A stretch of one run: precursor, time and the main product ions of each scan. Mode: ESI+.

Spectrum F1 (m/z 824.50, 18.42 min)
MAIN PEAKS: 184.073, 761.454, 804.530, 805.544, 806.567, 807.569, 808.573, 809.571, 810.603, 811.511, 811.603, 812.620, 816.572, 817.463, 818.469, 819.484, 820.526, 821.531, 822.552. OTHER PEAKS: 355.070, 801.510, 803.524.

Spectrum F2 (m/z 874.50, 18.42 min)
MAIN PEAKS: 519.177, 560.283, 563.199, 603.536, 615.491, 660.433, 676.408, 680.405, 854.538, 855.526, 856.545, 857.557, 861.219, 861.496, 862.507, 862.670, 862.783, 863.415, 866.395, 868.505, 871.536, 872.470.

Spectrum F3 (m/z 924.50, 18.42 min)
MAIN PEAKS: 468.569, 519.174, 560.306, 563.197, 660.429, 678.409, 754.324, 812.284, 870.265, 884.209, 895.305, 902.419, 903.423, 905.528, 906.494, 910.401, 911.490, 918.593, 919.446, 919.561, 920.578, 921.513.

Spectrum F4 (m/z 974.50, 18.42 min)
MAIN PEAKS: 470.572, 484.548, 563.201, 565.203, 618.442, 696.363, 820.527, 821.515, 828.276, 902.181, 920.182, 953.213, 954.139, 960.160, 960.609, 963.573, 966.197, 967.558, 967.675, 968.547, 970.475, 970.787.

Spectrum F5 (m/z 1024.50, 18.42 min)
MAIN PEAKS: 519.171, 560.313, 563.216, 930.172, 944.148, 962.183, 1001.539, 1002.537, 1003.540, 1003.606, 1004.664, 1007.595, 1008.600, 1008.714, 1011.564, 1012.546, 1016.629, 1017.533, 1018.331, 1018.579, 1021.575, 1022.642.

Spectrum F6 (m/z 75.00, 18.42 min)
MAIN PEAKS: 59.048, 69.044. OTHER PEAKS: 53.001, 53.040, 55.054, 58.066, 60.048, 60.079, 63.991, 65.037, 70.064, 72.043, 72.079.

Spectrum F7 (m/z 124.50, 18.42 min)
MAIN PEAKS: 58.065, 59.048, 59.071, 118.085, 119.087. OTHER PEAKS: 55.054, 56.048, 57.069, 61.028, 65.038, 72.080, 73.063, 77.036, 89.060, 91.052, 92.048, 93.052, 100.109, 109.009, 120.077, 121.027, 122.098.

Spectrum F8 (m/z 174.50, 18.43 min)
MAIN PEAKS: 105.068, 107.048, 121.029, 133.064, 135.042, 149.021, 157.083, 158.092, 158.152, 162.110, 163.037, 170.094. OTHER PEAKS: 73.063, 77.038, 89.061, 91.052, 115.053, 142.990, 147.101, 159.156, 163.120, 169.090.

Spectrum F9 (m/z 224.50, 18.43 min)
MAIN PEAKS: 57.068, 73.063, 77.037, 81.069, 91.054, 93.069, 131.099, 140.996, 149.021, 158.026, 159.064, 165.054, 179.106, 193.124, 204.146, 205.158, 206.166, 217.104, 219.170, 220.182, 221.131, 222.114.

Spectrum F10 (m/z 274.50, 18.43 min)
MAIN PEAKS: 149.024. OTHER PEAKS: 57.070, 71.087, 81.070, 95.085, 107.074, 121.029, 135.116, 150.028, 151.101, 161.096, 201.046, 203.109, 205.087, 223.096, 239.143, 247.229, 251.196, 253.220, 256.304, 270.319.

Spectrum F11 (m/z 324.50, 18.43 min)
MAIN PEAKS: 89.061, 91.054, 112.896, 133.087, 147.082, 151.099, 163.076, 291.255, 292.258, 304.301, 313.235. OTHER PEAKS: 57.071, 131.085, 135.114, 212.238, 305.310, 308.288, 309.185, 312.329, 314.343, 317.116, 321.138.

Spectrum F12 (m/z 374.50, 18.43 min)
MAIN PEAKS: 89.059, 133.084, 149.022, 163.073, 195.122, 335.278, 336.283, 357.263, 365.140, 365.281. OTHER PEAKS: 129.055, 147.075, 151.100, 177.113, 229.216, 239.146, 352.301, 355.076, 355.224, 363.309, 366.296, 371.263.

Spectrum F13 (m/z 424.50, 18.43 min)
MAIN PEAKS: 133.085, 283.178, 400.344, 401.187, 401.285, 407.333, 417.261, 418.264, 419.262. OTHER PEAKS: 89.059, 177.112, 207.033, 221.152, 295.103, 319.283, 365.302, 373.280, 407.240, 409.298, 411.294, 412.336, 421.234.

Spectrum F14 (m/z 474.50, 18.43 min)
MAIN PEAKS: 89.059, 104.106, 133.084, 184.072, 341.018, 363.311, 401.269, 429.086, 445.123, 451.359, 452.359, 461.289, 462.291, 463.298, 464.301, 467.353, 468.385. OTHER PEAKS: 380.339, 445.326, 446.122, 451.293, 466.298.

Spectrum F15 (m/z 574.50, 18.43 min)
MAIN PEAKS: 227.201, 279.234, 445.292, 489.318, 490.324, 512.413, 539.380, 555.386, 556.393, 559.467, 560.311, 561.325, 561.488, 562.332, 562.496, 563.203, 564.208, 564.430, 565.205, 565.357, 571.338, 572.369.

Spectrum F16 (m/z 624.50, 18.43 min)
MAIN PEAKS: 227.202, 355.071, 600.437, 603.408, 605.378, 607.228, 608.231, 609.229, 610.191, 611.184, 612.182, 615.444, 616.454, 617.447, 618.463, 619.487, 620.438, 621.359, 621.433, 622.431. OTHER PEAKS: 356.072, 489.315.

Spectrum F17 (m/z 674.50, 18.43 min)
MAIN PEAKS: 664.461, 665.465. OTHER PEAKS: 133.084, 177.113, 277.213, 355.071, 429.088, 430.089, 535.310, 647.431, 648.434, 649.444, 651.260, 653.398, 658.452, 663.393, 666.377, 666.457, 667.391, 667.472, 669.427, 671.460.

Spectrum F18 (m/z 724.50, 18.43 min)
MAIN PEAKS: 184.073, 708.490, 709.494. OTHER PEAKS: 133.085, 177.111, 277.219, 450.339, 691.463, 692.475, 703.583, 704.579, 705.588, 706.403, 707.234, 707.561, 708.392, 710.425, 710.493, 711.443, 713.445, 715.469, 720.443.

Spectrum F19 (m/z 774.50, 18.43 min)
MAIN PEAKS: 184.073, 752.518, 753.517, 758.571, 759.575, 760.583, 761.585. OTHER PEAKS: 185.076, 735.490, 737.452, 754.453, 754.531, 755.507, 756.547, 757.584, 758.226, 759.222, 760.233, 762.584, 764.582, 770.556, 771.560.

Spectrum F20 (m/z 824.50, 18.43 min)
MAIN PEAKS: 184.072, 804.552, 806.562, 807.570, 808.580, 809.587, 810.595, 811.577, 812.620, 813.515, 816.587, 817.467, 817.587, 818.477, 819.474, 820.523, 821.525, 822.525. OTHER PEAKS: 762.460, 805.542, 812.501, 814.521.

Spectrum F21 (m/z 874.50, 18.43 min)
MAIN PEAKS: 503.223, 546.489, 548.300, 676.415, 736.358, 820.525, 851.489, 851.611, 854.474, 854.539, 856.509, 857.544, 860.474, 861.488, 862.499, 863.499, 865.551, 868.500, 872.524. OTHER PEAKS: 852.533, 860.565, 862.394.

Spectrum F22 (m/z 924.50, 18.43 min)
MAIN PEAKS: 309.274, 519.194, 563.205, 627.532, 636.427, 690.383, 694.378, 798.420, 826.253, 828.263, 901.467, 902.228, 902.547, 903.293, 905.525, 906.250, 906.331, 907.462, 908.277, 910.590, 913.616, 914.442.

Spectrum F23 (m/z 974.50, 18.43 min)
MAIN PEAKS: 477.048, 501.210, 560.315, 563.209, 676.415, 692.374, 851.278, 950.599, 951.577, 952.540, 955.537, 956.541, 957.891, 960.594, 961.400, 962.602, 963.665, 965.504, 967.645, 970.707, 972.594, 972.792.

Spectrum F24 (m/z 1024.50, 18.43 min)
MAIN PEAKS: 403.130, 547.209, 548.323, 560.308, 563.204, 820.538, 942.186, 994.084, 1000.532, 1004.643, 1006.474, 1007.607, 1008.147, 1011.120, 1012.579, 1014.906, 1015.437, 1015.725, 1019.500, 1020.663, 1022.609, 1022.785.

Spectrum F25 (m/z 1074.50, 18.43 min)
MAIN PEAKS: 607.257, 796.518, 923.416, 956.179, 958.221, 992.064, 1052.553, 1052.993, 1053.479, 1053.610, 1054.506, 1054.596, 1057.549, 1057.783, 1059.501, 1060.467, 1060.531, 1063.514, 1066.334, 1071.648, 1072.599, 1072.803.

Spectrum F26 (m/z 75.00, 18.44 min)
MAIN PEAKS: 53.001, 59.049, 69.044. OTHER PEAKS: 50.014, 55.054, 56.052, 58.030, 60.046, 60.080, 61.029, 65.039, 70.064, 72.082.

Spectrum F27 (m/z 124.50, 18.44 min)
MAIN PEAKS: 58.064, 59.048, 73.063, 118.084. OTHER PEAKS: 57.068, 59.070, 61.030, 65.038, 67.046, 70.064, 72.079, 77.039, 80.045, 92.042, 93.058, 108.081, 109.069, 119.086, 120.078, 121.027, 121.080, 122.096.

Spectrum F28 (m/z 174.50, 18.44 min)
MAIN PEAKS: 135.043, 149.023, 157.088, 158.155. OTHER PEAKS: 91.054, 93.063, 102.090, 105.030, 105.070, 107.050, 115.055, 117.057, 131.083, 133.067, 141.074, 145.071, 151.102, 159.161, 162.118, 163.044, 163.117, 170.092.

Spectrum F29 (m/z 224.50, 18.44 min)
MAIN PEAKS: 57.071, 73.065, 77.038, 93.071, 129.071, 141.000, 149.024, 150.030, 158.027, 159.068, 163.078, 165.056, 205.161, 206.163, 207.158, 209.163, 211.204, 214.092, 217.105, 219.178, 220.188, 222.114.

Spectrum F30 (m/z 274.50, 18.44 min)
MAIN PEAKS: 149.024. OTHER PEAKS: 57.070, 107.074, 121.028, 133.094, 150.026, 161.096, 191.082, 201.047, 205.085, 221.118, 247.223, 253.212, 256.302, 257.305, 270.283, 270.315, 271.315.

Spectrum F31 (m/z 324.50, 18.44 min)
MAIN PEAKS: 89.060, 133.086, 147.079, 151.096, 291.253, 304.298, 305.298, 307.233, 313.235, 317.111. OTHER PEAKS: 91.054, 112.895, 148.081, 163.075, 195.120, 212.235, 255.119, 292.256, 293.247, 309.212, 312.328, 318.266.

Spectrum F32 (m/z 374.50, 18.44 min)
MAIN PEAKS: 89.059, 133.085, 149.023, 163.074, 177.110, 195.120, 239.145, 335.278, 336.284, 357.262, 365.143, 365.286. OTHER PEAKS: 57.069, 71.085, 85.028, 199.067, 229.214, 337.294, 355.071, 355.228, 361.244, 366.301.

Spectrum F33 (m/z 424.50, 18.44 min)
MAIN PEAKS: 89.061, 133.087, 177.114, 400.343, 401.282, 407.333, 409.226, 411.292, 417.260, 418.267, 419.265. OTHER PEAKS: 85.029, 185.116, 201.047, 221.152, 357.268, 401.186, 401.343, 402.289, 412.344, 413.313, 415.316.

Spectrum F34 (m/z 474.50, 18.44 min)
MAIN PEAKS: 89.059, 133.086, 184.074, 341.019, 363.309, 401.267, 445.116, 450.362, 451.360, 452.363, 461.286, 462.293, 463.314, 466.303, 467.352, 468.386, 469.393. OTHER PEAKS: 104.106, 429.084, 451.281, 465.345, 468.290.

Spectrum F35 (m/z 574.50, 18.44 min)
MAIN PEAKS: 184.071, 227.199, 489.316, 490.315, 501.238, 512.414, 539.379, 551.350, 555.357, 556.397, 557.406, 559.468, 560.309, 561.317, 561.482, 562.321, 563.203, 564.202, 565.200, 568.344, 571.335, 572.367.

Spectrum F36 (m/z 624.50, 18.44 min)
MAIN PEAKS: 227.200, 355.069, 533.341, 603.414, 607.234, 610.181, 611.181, 612.184, 615.431, 616.440, 617.447, 619.478, 620.439, 621.356, 621.437, 622.436. OTHER PEAKS: 356.069, 489.319, 605.388, 608.227, 609.377, 613.184.

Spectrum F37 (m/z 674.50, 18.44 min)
MAIN PEAKS: 647.437, 664.466, 665.469, 666.468. OTHER PEAKS: 133.086, 177.112, 277.219, 341.021, 355.067, 429.088, 560.291, 648.443, 651.266, 652.415, 656.379, 661.466, 662.415, 665.378, 667.485, 669.417, 671.447, 672.461.

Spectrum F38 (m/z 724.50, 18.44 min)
MAIN PEAKS: 691.456, 708.486, 709.491. OTHER PEAKS: 133.087, 177.113, 184.073, 277.218, 692.463, 701.448, 704.555, 706.517, 707.122, 707.438, 709.400, 710.431, 710.493, 711.393, 711.482, 713.446, 715.454, 718.547, 722.510.

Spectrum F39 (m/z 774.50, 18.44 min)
MAIN PEAKS: 184.074, 752.515, 753.515, 758.571, 759.578, 760.582, 761.588. OTHER PEAKS: 133.087, 185.076, 735.496, 737.452, 738.458, 754.527, 755.509, 756.542, 757.568, 758.223, 759.225, 760.220, 762.594, 768.569, 772.525.

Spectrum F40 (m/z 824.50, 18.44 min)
MAIN PEAKS: 184.073, 804.550, 805.538, 806.559, 807.567, 808.578, 809.593, 810.598, 811.528, 811.588, 812.627, 816.564, 817.471, 818.475, 819.476, 820.533, 821.531, 822.513. OTHER PEAKS: 807.474, 812.559, 813.518, 813.614.

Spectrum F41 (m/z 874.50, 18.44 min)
MAIN PEAKS: 544.517, 656.459, 658.458, 676.404, 736.362, 796.521, 798.539, 850.592, 854.515, 855.541, 856.312, 856.509, 858.541, 861.504, 862.484, 863.466, 865.436, 866.525, 867.493, 867.593, 871.695, 872.539.

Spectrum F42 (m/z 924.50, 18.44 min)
MAIN PEAKS: 560.308, 563.203, 748.323, 752.330, 796.525, 868.234, 903.332, 905.517, 906.206, 906.515, 907.233, 907.552, 908.244, 908.554, 909.493, 910.527, 913.469, 913.581, 918.515, 919.558, 920.560, 921.980.

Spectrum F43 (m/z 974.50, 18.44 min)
MAIN PEAKS: 470.569, 563.205, 680.413, 844.241, 902.202, 904.274, 912.263, 951.549, 953.231, 955.482, 956.608, 957.554, 957.647, 959.582, 960.608, 963.477, 963.552, 967.668, 968.525, 970.437, 970.609, 972.095.

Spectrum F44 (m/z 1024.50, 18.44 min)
MAIN PEAKS: 336.693, 403.108, 503.195, 547.241, 560.300, 563.196, 607.219, 796.335, 796.529, 820.518, 954.171, 958.180, 985.997, 1003.014, 1003.367, 1004.578, 1005.390, 1008.083, 1009.576, 1013.674, 1017.488, 1022.537.

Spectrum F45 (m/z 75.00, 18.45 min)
MAIN PEAKS: 53.002, 59.048, 69.043. OTHER PEAKS: 53.037, 55.048, 56.050, 57.060, 60.047, 60.080, 61.028, 65.035, 70.063, 72.035, 72.079.

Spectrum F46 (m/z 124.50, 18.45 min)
MAIN PEAKS: 58.064, 59.048, 59.070, 65.038, 118.084, 121.029. OTHER PEAKS: 60.046, 69.068, 72.079, 73.064, 77.039, 79.053, 91.053, 93.033, 93.054, 103.055, 107.066, 108.081, 109.010, 117.079, 119.087, 122.093.

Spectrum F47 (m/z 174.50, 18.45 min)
MAIN PEAKS: 105.071, 107.080, 135.046, 135.107, 147.097, 149.025, 158.099, 158.155, 159.096, 162.114. OTHER PEAKS: 73.066, 77.039, 79.057, 91.054, 93.073, 115.055, 133.066, 144.100, 163.041, 163.125, 170.098, 171.152.

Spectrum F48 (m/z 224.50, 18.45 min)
MAIN PEAKS: 57.070, 77.039, 81.071, 91.056, 93.071, 121.064, 129.073, 131.100, 133.102, 141.002, 149.025, 158.027, 159.065, 159.117, 165.056, 177.058, 205.161, 214.093, 219.175, 220.185, 221.129, 222.117.

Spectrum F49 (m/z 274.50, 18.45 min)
MAIN PEAKS: 149.022. OTHER PEAKS: 57.069, 107.076, 121.025, 133.094, 150.027, 161.095, 201.046, 205.085, 221.117, 253.217, 256.298, 257.191, 259.205, 269.206, 270.278, 270.313, 271.320.

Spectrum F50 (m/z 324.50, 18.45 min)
MAIN PEAKS: 89.058, 133.086, 147.079, 151.096, 291.251, 292.253, 304.298, 317.109, 321.234. OTHER PEAKS: 91.053, 112.895, 163.073, 294.235, 300.349, 303.228, 305.302, 308.282, 309.213, 312.324, 313.234, 314.330, 318.113.

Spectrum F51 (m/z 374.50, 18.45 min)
MAIN PEAKS: 89.058, 133.084, 149.022, 163.073, 195.122, 335.278, 336.278. OTHER PEAKS: 177.112, 229.213, 239.150, 337.304, 341.268, 352.301, 353.282, 355.229, 356.351, 357.261, 358.266, 364.260, 365.147, 365.287, 366.292.

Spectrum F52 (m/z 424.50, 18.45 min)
MAIN PEAKS: 89.061, 133.086, 221.153, 400.345, 401.347, 407.332, 408.296, 409.286, 411.303, 412.343, 417.265, 418.267, 419.265. OTHER PEAKS: 177.117, 283.180, 393.298, 399.280, 401.192, 402.308, 403.270, 404.255, 405.281.

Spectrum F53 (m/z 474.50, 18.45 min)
MAIN PEAKS: 104.107, 133.087, 147.067, 184.073, 341.017, 363.309, 380.339, 397.318, 401.269, 429.087, 445.122, 446.129, 450.347, 451.362, 452.362, 461.289, 462.288, 463.359, 464.313, 465.358, 467.355, 468.385.

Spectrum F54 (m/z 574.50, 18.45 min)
MAIN PEAKS: 227.199, 445.282, 489.315, 490.324, 495.382, 512.414, 513.421, 553.386, 555.360, 556.403, 559.467, 560.306, 561.313, 561.477, 562.482, 563.203, 563.338, 564.430, 565.203, 565.354, 571.338, 572.359.

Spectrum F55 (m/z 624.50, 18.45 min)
MAIN PEAKS: 355.068, 603.407, 607.230, 609.223, 610.180, 611.172, 612.185, 615.439, 616.439, 617.450, 619.477, 620.435, 621.438, 622.440. OTHER PEAKS: 227.199, 489.316, 533.346, 604.410, 605.410, 608.231, 618.455, 622.383.

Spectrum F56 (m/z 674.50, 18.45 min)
MAIN PEAKS: 647.435, 664.466, 665.467. OTHER PEAKS: 133.087, 277.218, 429.089, 648.435, 650.419, 651.262, 652.246, 652.424, 657.424, 659.425, 662.405, 665.380, 666.393, 666.465, 667.410, 667.471, 669.400, 671.319, 671.441.

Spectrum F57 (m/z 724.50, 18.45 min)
MAIN PEAKS: 708.488, 709.495. OTHER PEAKS: 133.085, 177.111, 184.073, 277.217, 321.241, 626.372, 691.456, 692.473, 702.387, 702.452, 703.575, 704.403, 704.563, 705.589, 708.318, 709.410, 710.411, 710.491, 711.490, 715.470.

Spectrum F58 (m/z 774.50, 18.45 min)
MAIN PEAKS: 184.073, 752.515, 753.514, 758.566, 759.571, 760.577. OTHER PEAKS: 133.086, 185.077, 735.484, 737.449, 754.516, 755.518, 756.554, 757.555, 758.216, 759.211, 760.212, 761.582, 762.588, 768.576, 769.576, 770.512.

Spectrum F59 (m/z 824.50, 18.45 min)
MAIN PEAKS: 184.072, 804.554, 806.558, 807.570, 808.594, 809.584, 810.592, 811.523, 811.618, 812.513, 812.607, 816.584, 817.474, 818.472, 819.468, 820.520, 821.533, 822.523. OTHER PEAKS: 761.444, 765.497, 813.605, 815.242.

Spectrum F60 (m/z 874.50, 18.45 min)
MAIN PEAKS: 560.305, 674.382, 676.395, 796.533, 798.533, 854.517, 856.568, 861.502, 862.490, 864.490. OTHER PEAKS: 542.526, 599.507, 636.517, 675.427, 680.368, 804.543, 851.505, 853.538, 859.566, 862.546, 867.012, 869.538.

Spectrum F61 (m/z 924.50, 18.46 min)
MAIN PEAKS: 694.378, 710.325, 750.310, 768.320, 784.280, 794.325, 901.514, 903.469, 904.245, 905.505, 906.263, 906.578, 908.276, 909.462, 909.584, 911.253, 912.390, 913.496, 913.852, 914.217, 914.490, 920.561.

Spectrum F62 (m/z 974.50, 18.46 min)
MAIN PEAKS: 548.325, 560.309, 563.218, 682.452, 692.400, 826.254, 846.193, 900.194, 902.214, 904.158, 922.121, 927.270, 953.539, 954.158, 956.206, 960.158, 960.684, 962.581, 964.159, 966.499, 967.440, 972.136.

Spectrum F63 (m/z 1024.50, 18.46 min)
MAIN PEAKS: 560.306, 563.206, 797.515, 798.561, 940.238, 1002.585, 1003.592, 1004.365, 1008.189, 1008.604, 1009.629, 1010.538, 1011.634, 1012.627, 1015.515, 1015.653, 1016.685, 1017.459, 1018.152, 1019.444, 1020.388, 1020.619.

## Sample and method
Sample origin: Homo sapiens
MS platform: TripleTOF 5600+
Study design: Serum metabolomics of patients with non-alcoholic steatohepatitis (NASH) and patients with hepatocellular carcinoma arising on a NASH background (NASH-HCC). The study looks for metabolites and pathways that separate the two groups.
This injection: material: serum; clinical group: NASH without carcinoma; method: SWATH positive mode
Data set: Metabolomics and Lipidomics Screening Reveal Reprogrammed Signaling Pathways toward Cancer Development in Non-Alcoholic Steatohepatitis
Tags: NASH, HCC, Cancer, Metabolomics
